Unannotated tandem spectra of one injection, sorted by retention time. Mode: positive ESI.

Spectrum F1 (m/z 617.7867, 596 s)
117.095;80 175.137;51 389.252;76
419.264;51 447.294;100 453.295;38
505.335;82 535.345;40 563.378;61
593.387;40

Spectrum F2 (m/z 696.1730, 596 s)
99.085;37 117.096;100 157.126;40
175.137;70 233.178;41 389.252;39
447.294;43 505.332;37 679.459;35
693.131;33

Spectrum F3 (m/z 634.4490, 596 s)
117.095;62 175.136;61 389.254;85
405.248;49 417.268;42 447.294;100
463.291;47 505.334;76 563.376;69
621.419;67

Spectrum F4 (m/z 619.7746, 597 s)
117.096;61 175.137;48 389.252;89
419.263;57 447.296;100 453.295;51
477.307;46 505.335;79 563.379;61
593.387;49

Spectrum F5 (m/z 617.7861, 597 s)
117.095;89 175.137;70 389.253;92
419.264;64 447.294;100 477.306;65
505.337;88 535.347;54 563.377;81
593.389;60

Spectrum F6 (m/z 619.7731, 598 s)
117.096;90 389.252;100 419.263;57
447.293;98 453.296;47 477.305;65
505.335;77 535.345;43 563.376;70
593.389;52

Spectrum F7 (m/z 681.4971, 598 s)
99.086;46 117.096;100 133.089;44
175.136;77 233.178;47 389.252;48
447.293;67 505.334;52 563.376;43
679.452;65

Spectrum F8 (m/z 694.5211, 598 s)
117.096;100 175.137;67 389.252;47
447.296;56 505.336;49 563.377;51
621.420;52 692.124;77 692.456;98
692.790;63

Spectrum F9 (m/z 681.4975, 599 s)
117.095;100 157.126;41 175.137;74
233.178;37 389.250;57 447.296;67
505.335;57 563.378;40 621.420;51
679.456;58

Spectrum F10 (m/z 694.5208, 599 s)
117.096;67 175.137;60 389.252;60
447.294;60 505.334;46 563.378;47
679.462;38 692.125;78 692.458;100
692.792;61

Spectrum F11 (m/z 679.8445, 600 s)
117.096;100 175.136;78 233.177;53
389.253;61 447.295;73 505.333;66
563.377;53 621.418;57 677.446;79
677.783;81

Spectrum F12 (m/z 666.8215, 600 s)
117.096;100 175.137;84 233.179;33
389.254;41 447.293;40 505.332;44
563.379;33 621.420;37 651.428;35
663.445;75

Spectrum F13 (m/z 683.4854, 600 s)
117.096;100 175.137;82 389.252;81
447.295;98 461.294;70 490.312;59
505.336;78 563.376;79 621.419;78
679.460;64

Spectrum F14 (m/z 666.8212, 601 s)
115.080;43 117.096;100 157.126;35
175.136;59 389.253;45 447.296;64
505.334;47 563.378;37 621.417;37
663.446;47

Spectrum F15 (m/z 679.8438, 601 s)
117.095;91 175.137;56 389.252;50
447.294;62 505.336;58 563.378;58
621.419;49 677.447;100 677.784;95
678.119;64

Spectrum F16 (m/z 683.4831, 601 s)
117.095;92 175.138;63 389.252;73
447.295;100 461.295;64 490.315;54
505.335;76 563.377;73 621.420;74
679.459;69

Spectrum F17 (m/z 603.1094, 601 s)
117.095;59 175.137;43 389.253;61
402.264;39 433.280;64 447.294;100
491.321;53 505.336;67 549.363;41
563.376;60

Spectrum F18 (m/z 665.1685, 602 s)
117.095;100 175.137;72 389.254;67
447.294;97 505.336;69 563.377;62
621.421;51 662.951;52 663.200;63
663.445;84

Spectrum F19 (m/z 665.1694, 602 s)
117.095;100 175.137;74 389.253;74
447.294;74 505.334;66 563.379;58
621.418;66 662.773;54 663.107;60
663.448;80

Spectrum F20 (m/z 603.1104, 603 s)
117.096;79 375.238;53 389.254;87
431.282;54 433.279;77 447.294;100
491.321;71 505.336;80 549.363;59
563.376;72

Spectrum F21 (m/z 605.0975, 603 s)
117.096;65 389.255;86 409.268;43
431.283;43 433.277;67 447.294;100
460.304;41 505.337;78 549.362;45
563.378;59

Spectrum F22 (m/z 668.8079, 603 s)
117.096;100 175.137;68 389.253;76
410.262;47 439.281;50 447.294;93
468.301;50 505.337;74 563.376;63
621.420;61

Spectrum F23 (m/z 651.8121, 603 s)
117.096;100 157.127;53 175.137;91
233.178;41 389.252;74 447.294;85
463.289;40 505.335;71 563.377;54
621.420;54

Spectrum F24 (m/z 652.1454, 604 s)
99.086;40 117.096;100 157.126;42
175.137;70 389.252;49 447.294;82
505.335;67 563.376;59 621.418;60
637.415;44

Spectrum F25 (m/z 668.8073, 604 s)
117.095;67 175.137;56 389.253;74
410.260;50 439.277;51 447.295;100
468.301;58 505.336;86 563.379;56
621.421;57

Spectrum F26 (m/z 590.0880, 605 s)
117.095;47 175.137;37 380.247;38
389.253;92 438.291;36 447.295;100
467.312;36 505.336;70 563.378;67
587.547;49

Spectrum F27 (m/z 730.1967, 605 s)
99.086;57 117.095;100 133.090;36
157.127;51 175.137;78 233.178;46
447.290;34 726.481;36 726.816;38
727.151;47

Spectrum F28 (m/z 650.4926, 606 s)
117.096;98 175.138;70 389.251;80
405.248;52 446.288;51 447.294;100
505.336;83 563.376;72 621.420;68
637.415;52

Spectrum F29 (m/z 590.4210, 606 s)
313.201;37 380.249;37 389.253;95
409.269;38 438.290;38 447.296;100
467.311;37 505.337;89 563.376;63
587.549;45

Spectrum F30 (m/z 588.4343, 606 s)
117.096;57 331.213;38 389.252;80
409.270;38 438.291;47 447.295;100
448.300;33 467.311;34 505.338;86
563.382;62

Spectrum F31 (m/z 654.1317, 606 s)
117.096;60 175.138;49 389.252;70
417.266;46 446.289;43 447.295;100
475.308;41 505.336;70 563.376;57
621.418;68

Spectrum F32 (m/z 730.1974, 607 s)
117.095;100 157.126;50 175.137;85
233.179;48 389.252;46 447.291;59
505.335;52 563.373;41 621.418;42
726.815;48

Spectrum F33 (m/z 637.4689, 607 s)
117.096;99 157.127;52 175.137;67
389.254;88 419.262;69 447.295;100
505.335;90 535.347;50 563.379;78
621.419;73

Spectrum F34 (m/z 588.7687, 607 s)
117.095;41 175.137;38 313.203;35
389.253;89 409.268;34 438.291;44
447.296;100 467.310;38 505.336;76
563.378;67

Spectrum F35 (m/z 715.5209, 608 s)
99.085;52 115.080;38 117.096;100
157.126;58 175.137;81 233.178;55
447.297;41 505.334;37 621.418;41
712.474;43

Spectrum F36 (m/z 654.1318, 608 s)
117.096;75 389.254;71 405.248;48
446.286;48 447.295;100 504.330;46
505.337;70 563.379;59 621.418;61
637.415;46

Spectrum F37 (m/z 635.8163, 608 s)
117.095;100 175.137;55 389.254;76
419.262;56 447.295;85 477.305;60
505.334;86 563.378;71 593.389;49
621.420;77

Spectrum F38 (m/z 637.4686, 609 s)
117.096;80 175.137;59 389.253;78
419.266;64 447.295;100 477.306;60
505.337;87 563.379;69 593.386;59
621.420;74

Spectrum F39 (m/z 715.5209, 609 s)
115.080;37 117.096;100 157.127;47
175.137;73 389.253;37 447.293;58
505.337;49 563.377;42 621.423;42
712.142;38

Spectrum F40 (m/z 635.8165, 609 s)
117.096;77 175.137;57 389.254;90
419.264;56 447.295;100 477.305;62
505.335;80 563.378;81 593.388;56
621.420;73

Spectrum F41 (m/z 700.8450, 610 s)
115.080;32 117.096;100 157.127;49
175.137;80 233.178;42 447.294;39
505.337;37 563.378;32 679.462;38
697.801;34

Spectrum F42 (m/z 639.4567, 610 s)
117.096;65 389.254;90 419.263;67
424.276;54 447.294;100 453.296;60
477.305;59 505.336;84 563.379;68
621.419;70

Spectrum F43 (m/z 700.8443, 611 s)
87.050;37 115.080;39 117.096;100
157.127;43 175.137;80 389.253;41
447.297;52 505.337;48 563.378;48
679.460;37

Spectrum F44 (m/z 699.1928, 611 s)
117.096;100 175.137;83 233.178;52
447.295;63 563.378;49 621.420;48
679.460;59 696.795;71 697.131;81
697.468;67

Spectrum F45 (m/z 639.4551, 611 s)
117.097;76 389.254;100 409.271;57
419.264;70 424.275;62 447.294;99
453.294;70 505.335;72 563.378;72
621.420;85

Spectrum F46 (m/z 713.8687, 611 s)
117.096;73 175.137;63 389.252;47
447.296;51 505.339;41 563.378;40
621.419;47 711.470;100 711.805;98
712.139;72

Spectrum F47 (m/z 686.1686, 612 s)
99.085;45 117.096;100 157.127;57
175.137;90 389.254;47 447.292;51
505.334;53 621.418;41 683.131;50
683.464;40

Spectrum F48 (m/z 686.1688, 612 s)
99.086;47 117.096;100 157.127;42
175.137;64 389.255;49 447.294;58
505.336;51 563.376;44 621.418;41
683.127;55

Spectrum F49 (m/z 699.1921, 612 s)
117.095;77 175.137;71 447.296;66
505.336;55 563.379;52 621.418;51
679.460;57 696.796;90 697.132;100
697.465;81

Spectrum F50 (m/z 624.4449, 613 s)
117.095;62 175.136;58 389.252;71
433.277;62 447.295;100 491.320;63
505.334;78 563.376;62 621.419;94
622.031;57

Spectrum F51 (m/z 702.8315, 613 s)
117.096;79 175.138;73 389.254;65
447.293;100 461.294;60 490.314;58
505.338;67 563.377;66 621.420;73
679.461;62

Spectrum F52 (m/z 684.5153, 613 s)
117.095;100 157.127;58 175.137;94
389.254;73 447.295;77 505.335;64
563.375;74 621.421;58 679.460;63
682.452;76

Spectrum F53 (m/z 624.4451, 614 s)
117.096;73 375.237;66 389.254;87
433.279;74 447.294;100 491.320;65
505.336;83 563.379;73 621.421;91
622.032;73

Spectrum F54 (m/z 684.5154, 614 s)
117.096;100 175.137;77 389.255;62
447.295;76 505.338;67 563.378;65
679.460;61 682.122;79 682.454;87
682.793;61

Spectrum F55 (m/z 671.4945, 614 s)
117.096;100 157.127;54 175.138;82
233.179;53 389.252;69 447.295;74
505.337;83 563.378;76 621.421;55
668.454;45

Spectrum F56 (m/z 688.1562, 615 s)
117.096;95 175.137;66 389.253;83
439.283;71 447.294;100 505.336;76
563.378;73 621.419;90 679.461;70
681.441;63

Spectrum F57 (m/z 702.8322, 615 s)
117.096;75 175.137;68 389.254;86
432.273;60 447.295;100 461.294;69
505.337;86 563.378;79 621.420;80
679.462;77

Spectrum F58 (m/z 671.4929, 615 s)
117.096;100 157.126;50 175.137;94
233.179;50 389.253;64 447.294;84
505.335;77 563.379;68 621.418;68
637.411;44

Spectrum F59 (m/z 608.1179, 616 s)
117.096;51 175.137;45 380.249;36
389.254;83 409.270;51 438.292;50
447.296;100 467.312;36 505.336;79
563.378;65

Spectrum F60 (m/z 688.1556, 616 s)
117.096;82 175.137;55 389.254;74
439.282;67 447.294;100 468.302;55
505.335;70 563.379;61 621.420;67
679.462;67

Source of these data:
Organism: Mus musculus
Acquired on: impact
Run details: material: feces; extract: 50% methanol; treatment: Trypanosoma cruzi infection (CL+Luc); method: LC-MS C18 positive ESI, maXis Impact; health: Chagas disease (infected); latitude and longitude as deposited: 32.84 N, 117.26 W; infection phase: post; time: day 7 post-infection
Keywords: Chagas, fecal, Trypanosoma cruzi
MassIVE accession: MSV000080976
